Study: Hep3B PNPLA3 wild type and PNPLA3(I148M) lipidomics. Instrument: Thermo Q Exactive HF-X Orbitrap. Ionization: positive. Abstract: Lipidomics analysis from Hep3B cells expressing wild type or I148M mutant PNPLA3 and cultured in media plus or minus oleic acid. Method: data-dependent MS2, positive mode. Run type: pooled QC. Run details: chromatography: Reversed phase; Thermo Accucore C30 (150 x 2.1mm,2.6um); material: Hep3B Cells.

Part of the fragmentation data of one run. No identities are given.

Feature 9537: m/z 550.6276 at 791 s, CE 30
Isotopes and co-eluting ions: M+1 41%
m/z	intensité
550.6277	100
302.7851	12
302.8053	7
478.2225	5
139.0456	4
352.7623	4
211.0665	4
94.8724	4
84.0860	4
59.0584	3

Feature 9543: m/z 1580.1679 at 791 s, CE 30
m/z	intensité
184.0732	100
185.0762	7
605.5480	7
606.5522	5
302.7837	4
146.9815	3
124.9999	3
1368.4426	3
700.6486	3
868.9644	3
159.7551	3
129.0576	3
406.8019	3
331.5328	3
949.9006	3
203.2175	2
260.0072	2
1097.9030	2

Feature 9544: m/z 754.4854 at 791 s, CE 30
m/z	intensité
184.0730	100
302.7915	29
185.0764	22
375.4237	8
399.0798	8
86.0969	8
349.8366	7
445.4021	7
274.0112	7
159.9502	6
231.8597	6
133.9878	6

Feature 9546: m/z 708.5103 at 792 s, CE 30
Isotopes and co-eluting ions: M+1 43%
m/z	intensité
302.7972	100
495.2675	62
551.3250	34
184.0735	23
302.7761	22
607.3887	20
196.0376	13
203.1983	13
334.0396	12
244.7924	12
212.0695	12
448.1093	11
274.8192	11
270.2612	11

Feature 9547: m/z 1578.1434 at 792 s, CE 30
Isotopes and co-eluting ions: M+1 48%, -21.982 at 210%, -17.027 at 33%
m/z	intensité
184.0732	100
302.7928	27
146.9816	11
1116.7784	7
1077.3134	6
805.1826	6
133.1361	6
702.6629	6
504.0147	6
1541.0685	6
447.9732	6
323.4470	5
279.3161	5
172.4656	5
224.4238	5
696.3993	5
182.6002	5
227.5115	5

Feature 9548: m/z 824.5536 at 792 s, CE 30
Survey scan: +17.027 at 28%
m/z	intensité
184.0731	100
302.7986	25
162.9552	22
86.0967	18
705.0645	11
696.3994	7
490.9615	6
639.1190	6
740.9283	6
201.1601	6
396.1444	5

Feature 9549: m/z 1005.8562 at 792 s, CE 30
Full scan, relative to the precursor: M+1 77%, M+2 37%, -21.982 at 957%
m/z	intensité
1005.8562	100
705.5861	36
302.7996	30
702.1848	17
729.9592	12
206.0512	12
665.3314	12
405.3588	11
441.0989	11
379.8734	10
431.1884	10
117.9371	9
525.8463	9
80.9788	8

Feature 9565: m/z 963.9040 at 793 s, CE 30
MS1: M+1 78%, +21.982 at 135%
m/z	intensité
381.3832	100
645.6278	46
364.3574	28
100.1124	27
302.8005	14
302.7793	7
702.5614	6
721.4341	5
146.1335	5
333.2759	5
219.9268	4
283.3488	4
424.3571	4
203.9239	4
91.1001	4

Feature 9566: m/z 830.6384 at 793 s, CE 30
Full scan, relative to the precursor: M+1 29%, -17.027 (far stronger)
m/z	intensité
184.0729	100
302.7853	56
702.1127	25
763.0363	21
413.8279	21
81.8784	17
121.8776	16
72.0103	16

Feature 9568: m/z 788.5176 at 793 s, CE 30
m/z	intensité
184.0731	100
185.0766	24
186.0774	9
86.0968	4

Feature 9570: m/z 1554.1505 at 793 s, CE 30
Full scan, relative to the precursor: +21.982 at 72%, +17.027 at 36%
m/z	intensité
184.0731	100
302.7911	23
717.5187	7
124.9998	4
159.7282	3
664.0463	3
235.8006	3
417.4220	3
133.8938	2
434.5678	2
146.9818	2

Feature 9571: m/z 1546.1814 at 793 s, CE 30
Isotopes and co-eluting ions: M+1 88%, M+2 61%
m/z	intensité
184.0732	100
124.9997	3
302.7816	3
302.8019	2

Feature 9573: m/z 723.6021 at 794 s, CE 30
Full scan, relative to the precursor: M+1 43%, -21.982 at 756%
m/z	intensité
302.7881	100
723.6013	96
495.2651	34
716.2164	24
716.2843	23
656.7032	17
146.9819	16
691.5228	14
284.3250	13
621.7031	12
186.0950	12
67.9765	12
212.9962	11
53.0387	9

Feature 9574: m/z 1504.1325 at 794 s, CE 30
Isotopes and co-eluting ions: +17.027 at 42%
m/z	intensité
184.0732	100
302.7932	22
716.3747	8
302.7722	6
512.4635	4
1156.3165	4
302.8125	3
1460.3026	3
307.1759	3
791.8898	3
152.0241	3
232.2295	3
121.1255	3
124.9996	3
180.4831	3
116.6023	3
267.2192	3
173.4953	3
271.0406	3
144.7507	2
193.9801	2
152.9472	2

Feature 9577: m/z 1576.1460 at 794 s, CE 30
m/z	intensité
184.0732	100
210.7993	33
210.7866	28
302.7908	19
146.9816	18
625.5141	12
210.7780	8
185.0767	8
603.5323	7
601.9697	7
1272.3129	7
606.9942	7
255.2282	7
682.0671	7
127.0533	7
142.5914	7
709.9622	6
460.6124	6
421.0724	6
740.8736	6
767.1572	6
132.5940	6

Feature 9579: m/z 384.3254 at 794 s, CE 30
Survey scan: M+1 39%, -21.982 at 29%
m/z	intensité
105.0700	100
384.3250	82
131.0855	72
302.8017	58
302.7815	56
71.9602	35
145.1010	32
56.9483	32
353.9759	30

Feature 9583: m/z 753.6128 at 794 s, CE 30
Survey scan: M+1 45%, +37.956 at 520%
m/z	intensité
184.0731	100
302.8014	6
302.7813	6
497.3071	4
702.6023	4
86.0969	4
589.8449	3
190.0937	3
292.0512	3
344.9498	3
97.0281	3

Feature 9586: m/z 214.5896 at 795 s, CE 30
m/z	intensité
66.0702	100
68.9008	99
163.8472	95
111.8599	95
101.0210	94
52.0729	89

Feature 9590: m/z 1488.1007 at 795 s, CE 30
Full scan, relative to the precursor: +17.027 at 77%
m/z	intensité
604.5371	100
603.5337	100
302.7811	14
302.8013	14
123.1168	10
1109.5801	9
702.0484	8
1022.4409	7
1308.3713	7
658.5859	7
286.1700	7
514.3102	7
709.2921	6
531.2471	6
221.0162	6
359.0714	6
271.0211	6

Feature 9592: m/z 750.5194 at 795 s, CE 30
m/z	intensité
184.0731	100
185.0768	25
302.7906	12
186.0777	6
146.9815	4
554.5451	4
602.1813	3
290.7959	3
351.2140	3
434.2517	3
63.9471	2
61.9829	2

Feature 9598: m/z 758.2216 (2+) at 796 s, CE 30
m/z	intensité
184.0731	100
299.0609	8
359.0276	6
302.7962	5
415.0360	3
239.0943	3
344.9754	2
355.0710	2

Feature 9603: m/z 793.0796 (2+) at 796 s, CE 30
m/z	intensité
607.5579	100
302.7826	48
184.0732	36
603.5347	29
651.5308	29
608.5596	22
706.3021	19
445.1306	18
260.5435	15
405.7687	15
119.8144	14
118.1278	14

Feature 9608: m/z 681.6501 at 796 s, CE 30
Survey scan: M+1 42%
m/z	intensité
381.3831	100
100.1123	25
364.3569	22
302.7990	18
645.6259	18
105.0701	5
471.5670	4
228.9946	4
451.6638	3
120.8856	3
74.0612	3
55.0760	3
136.0002	3
149.1232	3
189.1945	3

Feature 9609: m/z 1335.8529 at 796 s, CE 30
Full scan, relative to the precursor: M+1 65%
m/z	intensité
262.2526	100
302.7899	26
204.0864	14
126.0549	12
280.2638	9
250.2521	9
1104.3025	8
702.1246	7
1269.5402	7
218.1773	7
162.9300	6
408.3713	6

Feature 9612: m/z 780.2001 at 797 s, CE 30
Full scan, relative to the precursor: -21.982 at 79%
m/z	intensité
184.0733	100
302.7918	96
592.8251	30
701.2441	25
720.6477	25
138.1168	23
741.5697	23
117.9919	22
355.9264	22
458.9343	22
636.4388	22
219.7614	22
473.4712	21
473.3979	21
95.8880	20
86.0861	20
385.3770	20
70.8918	19
325.7355	19

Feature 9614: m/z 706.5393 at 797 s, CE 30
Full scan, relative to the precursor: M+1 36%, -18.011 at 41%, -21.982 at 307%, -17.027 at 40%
m/z	intensité
184.0731	100
302.7890	27
701.9590	8
102.0341	8
277.7643	7
340.2478	7
103.9320	6
340.2719	6

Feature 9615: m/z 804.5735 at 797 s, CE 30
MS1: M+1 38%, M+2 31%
m/z	intensité
302.7904	100
184.0732	94
702.2970	42
605.5487	28
273.0294	26
182.8369	25
483.4258	22
402.3725	20
204.0730	20
166.1514	20
185.9315	20
407.4105	19
94.9120	19

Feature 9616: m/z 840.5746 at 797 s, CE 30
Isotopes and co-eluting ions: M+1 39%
m/z	intensité
302.8003	100
702.2912	46
184.0731	42
731.0320	39
661.6471	38
635.7234	37
334.7303	36
250.8847	33
446.2315	33
195.1791	33
81.0704	33
90.0062	31
193.1596	31
375.4273	30
246.0965	30

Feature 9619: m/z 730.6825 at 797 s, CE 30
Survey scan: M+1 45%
m/z	intensité
386.3414	100
384.3250	66
302.7890	34
184.0730	29
105.0701	15
701.9429	12
529.5169	9
667.6049	8
480.8094	8
403.3691	8
131.0844	8
412.3585	8
417.9943	8
669.2846	7
473.4366	7
100.9276	6

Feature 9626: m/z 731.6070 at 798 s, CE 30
m/z	intensité
184.0730	100
302.8023	33
302.7803	30
387.3442	29
386.3410	20
717.5275	17
717.5931	15
385.3291	10
384.3248	10
593.7001	7
72.9374	6
248.7967	6
75.1093	6
169.8334	6
253.7182	6

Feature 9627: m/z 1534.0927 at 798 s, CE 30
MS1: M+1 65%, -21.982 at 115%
m/z	intensité
184.0731	100
302.7870	69
603.5327	66
716.2277	26
191.5933	11
805.0281	11
421.5809	10
649.5143	10
790.5292	9
201.1530	9
136.4447	8
124.6129	8
447.7072	8
373.4465	8
370.3744	8
106.9865	8
214.9855	8
143.2986	8
205.7738	7
133.9494	7
123.9737	7

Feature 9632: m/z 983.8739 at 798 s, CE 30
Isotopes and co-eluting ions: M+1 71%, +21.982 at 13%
m/z	intensité
384.3253	100
401.3521	31
355.2984	13
131.0852	7
105.0699	5
302.7802	5
367.2985	4
302.8023	4
117.0699	3
665.5967	3
708.0588	2
122.0963	2

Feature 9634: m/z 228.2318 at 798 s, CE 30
m/z	intensité
228.2317	100
149.0594	37
91.0620	8
113.9224	8

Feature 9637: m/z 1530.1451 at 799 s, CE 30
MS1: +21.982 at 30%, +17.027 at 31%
m/z	intensité
184.0731	100
213.9728	7
124.9999	2
302.7918	2

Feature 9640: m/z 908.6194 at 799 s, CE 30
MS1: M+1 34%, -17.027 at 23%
m/z	intensité
302.7812	100
302.8044	63
341.3040	51
703.5342	37
492.7571	36
248.1360	34
471.1778	32
358.3604	32
103.9809	28
69.9703	27

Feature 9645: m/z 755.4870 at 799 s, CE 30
m/z	intensité
184.0730	100
302.7835	48
682.5403	34
593.9176	34
88.0942	34
135.0658	33
484.1548	33
463.8695	32
410.1505	31
347.9135	31
253.0332	29
145.8995	28
60.0024	27
108.8741	27
489.3229	27
657.7798	26
105.9667	26
94.1296	25
100.9168	24

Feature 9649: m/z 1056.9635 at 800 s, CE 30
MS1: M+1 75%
m/z	intensité
74.0969	100
302.7968	66
384.3251	56
302.7776	26
401.3499	22
701.7684	21
1015.1682	18
958.5694	18
357.2726	16
706.0669	16
225.8904	15
342.4105	15
1015.3025	15

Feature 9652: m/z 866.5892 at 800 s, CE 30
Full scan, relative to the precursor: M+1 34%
m/z	intensité
302.7910	100
206.8176	32
272.3141	29
142.1816	26

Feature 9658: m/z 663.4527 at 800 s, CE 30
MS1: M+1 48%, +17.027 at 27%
m/z	intensité
381.3830	100
495.2637	91
302.7921	50
100.1124	33
364.3567	27
551.3275	25
151.1877	15
462.8811	13
90.8710	12

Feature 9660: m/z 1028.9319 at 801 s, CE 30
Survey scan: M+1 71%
m/z	intensité
384.3253	100
401.3520	39
302.7952	8
355.2984	7
385.3297	4
367.2993	4
131.0854	4
701.9484	3
122.0963	3
105.0700	3
117.0702	2
353.2837	2
413.7557	2
1000.0583	2
665.5909	2
74.9991	2
203.0265	2

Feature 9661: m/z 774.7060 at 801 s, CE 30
m/z	intensité
184.0731	100
86.0968	4

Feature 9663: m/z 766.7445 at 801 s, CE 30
m/z	intensité
164.0078	100
302.7946	72
120.9662	53
625.5139	43
603.5328	26
228.2555	17
757.3610	16
733.2290	16
299.3494	16
481.2824	15
202.1523	15
234.0379	13
109.8968	13
84.9037	13
147.0862	13

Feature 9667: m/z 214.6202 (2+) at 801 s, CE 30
m/z	intensité
210.5898	100
302.8002	20
210.5805	17
302.7807	16
155.0703	9
92.4093	9
60.3051	9
62.1008	8
78.4263	8
365.1234	8
427.6196	8
78.4763	8
52.5708	8
103.1010	7
150.3884	7
164.4991	7
200.2091	7
58.6536	7
96.8352	7
52.1787	7
53.6697	7
200.6163	7

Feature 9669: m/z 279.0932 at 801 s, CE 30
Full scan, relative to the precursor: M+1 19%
m/z	intensité
279.0928	100
149.0233	12
215.1939	6
50.0212	5
226.1288	5
101.0246	5

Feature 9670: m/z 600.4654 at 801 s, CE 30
m/z	intensité
302.7930	100
89.0600	65
133.0859	51
598.5851	31
322.3449	29
334.6961	27
528.2617	27
73.9079	26

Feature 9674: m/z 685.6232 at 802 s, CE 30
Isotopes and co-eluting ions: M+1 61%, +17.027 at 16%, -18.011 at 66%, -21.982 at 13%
m/z	intensité
386.3408	100
384.3254	43
105.0700	22
302.7878	17
401.3539	7
355.3001	7
439.7165	6
409.9946	5
550.8084	5
252.9133	5
286.9989	5
430.5075	5
397.7013	5
117.0699	5
56.9078	5
107.9796	5
382.9547	4

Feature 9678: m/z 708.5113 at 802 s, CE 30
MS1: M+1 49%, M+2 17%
m/z	intensité
495.2643	100
551.3263	60
302.7998	40
302.7789	26
607.3870	22
184.0729	20
159.0581	17
694.3041	16
369.9301	16
619.2849	14
90.8777	14
142.1325	14
64.0497	13
74.9357	13

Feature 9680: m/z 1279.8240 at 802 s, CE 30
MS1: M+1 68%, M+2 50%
m/z	intensité
264.2680	100
302.7986	37
302.7803	24
658.2966	17
628.6035	17
787.4186	16
395.3446	15
701.6280	15
295.0112	14
742.9593	14
252.2689	14
221.8867	13
730.4749	13
229.7897	13
732.5023	13
659.1399	12
728.6100	12
129.0708	12
141.1227	11

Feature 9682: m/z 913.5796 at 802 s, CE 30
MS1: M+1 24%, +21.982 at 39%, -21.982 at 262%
m/z	intensité
283.0183	100
302.7828	72
703.8594	30
699.9913	24
225.2873	24
183.0831	22
190.9932	22
214.2263	22
388.8319	21
220.8769	20

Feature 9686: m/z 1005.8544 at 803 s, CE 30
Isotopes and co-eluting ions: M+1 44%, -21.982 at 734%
m/z	intensité
1005.8533	100
705.5860	62
302.7826	31
302.8037	19
546.4132	14
873.7697	12
289.7110	11
418.1054	11
448.7891	11
375.4232	11
280.0961	10
126.0512	10
84.9263	9

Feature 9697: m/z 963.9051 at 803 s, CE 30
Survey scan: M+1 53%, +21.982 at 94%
m/z	intensité
381.3831	100
645.6279	46
211.1460	44
100.1123	34
364.3568	25
302.7980	14
211.1325	11
399.3065	6
350.2301	6
80.0399	6
704.0269	5
415.2843	5
95.8653	5
364.0034	5
146.8860	5
205.9383	5
475.2618	5
668.9029	5
311.2726	5
405.8439	5
780.1049	5
92.8657	5

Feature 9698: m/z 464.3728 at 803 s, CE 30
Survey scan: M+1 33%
m/z	intensité
302.7853	100
171.1373	33
364.7063	31
179.8494	29
341.7148	28
366.2301	27
66.0121	27
51.9619	25
71.9206	24

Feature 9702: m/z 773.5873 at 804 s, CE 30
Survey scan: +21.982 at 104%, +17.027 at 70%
m/z	intensité
184.0733	100
302.7838	48
701.8999	31
302.8047	29
702.1170	16
331.8977	16
184.8551	16
185.0764	16
88.0121	13
70.9607	13

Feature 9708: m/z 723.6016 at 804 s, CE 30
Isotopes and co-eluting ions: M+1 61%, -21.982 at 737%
m/z	intensité
723.5984	100
210.7865	41
210.7992	30
62.0857	13
495.2637	12
302.7837	12
655.3271	9
534.8029	8
58.9331	7
71.0995	7
113.0576	7
366.7315	7
361.2629	7
82.8837	7
123.9946	7

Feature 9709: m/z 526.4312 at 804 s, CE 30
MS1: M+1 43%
m/z	intensité
89.0600	100
133.0856	75
302.7990	52
268.7090	28
271.9465	25
398.0017	24
100.0770	24
166.9687	23

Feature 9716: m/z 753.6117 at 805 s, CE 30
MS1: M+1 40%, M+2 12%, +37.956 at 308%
m/z	intensité
184.0731	100
211.8210	21
211.8084	11
302.7956	10
339.1451	5
478.9433	5
297.7297	4
156.1845	4
690.3698	4
409.7035	4
109.0262	4

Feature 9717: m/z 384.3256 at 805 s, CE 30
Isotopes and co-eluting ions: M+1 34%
m/z	intensité
105.0701	100
384.3263	67
302.7950	67
131.0855	57
117.0700	42
355.2990	37
336.1882	36
70.9222	36

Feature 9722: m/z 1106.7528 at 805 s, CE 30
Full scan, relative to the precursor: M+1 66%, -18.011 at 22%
m/z	intensité
264.2679	100
302.8016	19
302.7815	18
282.2780	15
236.2366	14
985.5576	11
456.4482	11
171.1134	10
667.8781	10
486.7685	9
617.4825	9
192.8778	9
84.9424	8
195.8280	8

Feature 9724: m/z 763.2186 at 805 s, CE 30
m/z	intensité
184.0731	100
185.0768	30
186.0773	18
302.7940	12
86.0317	4
258.3093	4
225.9732	3
151.9690	3
370.1717	3
84.9049	3
209.2039	3
81.9936	3
126.9820	3

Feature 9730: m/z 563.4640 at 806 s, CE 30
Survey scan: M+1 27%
m/z	intensité
302.7966	100
563.4603	77
379.1423	55
94.1244	51
307.8267	45
261.1852	45
338.8171	44
351.1198	44
340.4097	43
110.0151	43
255.9926	41

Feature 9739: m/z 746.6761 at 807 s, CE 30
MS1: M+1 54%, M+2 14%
m/z	intensité
184.0731	100
384.3253	74
401.3517	23
302.7869	10
355.2982	9
185.0764	6
89.0600	5
605.5408	5
131.0855	4
109.1012	4
133.0857	3
145.1007	3
147.8405	3
385.3300	3
105.0700	3
535.8675	3
367.2987	3
205.0701	2
348.8131	2
59.8880	2
194.9103	2

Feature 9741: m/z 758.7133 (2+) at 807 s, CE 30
m/z	intensité
299.0613	100
184.0731	94
359.0280	53
239.0946	33
167.0553	32
415.0360	21
355.0690	20
225.0426	18
210.5617	18
344.9759	11
149.0446	10
300.0623	9
617.5481	9
281.0517	8
429.0880	8
360.0283	8
221.0839	7
285.0087	7
341.0173	5
416.0370	5
384.3248	4
302.8017	3

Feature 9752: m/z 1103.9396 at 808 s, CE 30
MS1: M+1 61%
m/z	intensité
563.4636	100
302.7821	23
302.8019	19
701.9803	17
915.4332	13
544.7035	12
879.7408	11
673.5880	11
702.7844	11
303.2792	10
692.6940	10
162.1928	10
201.1925	10
96.9744	9
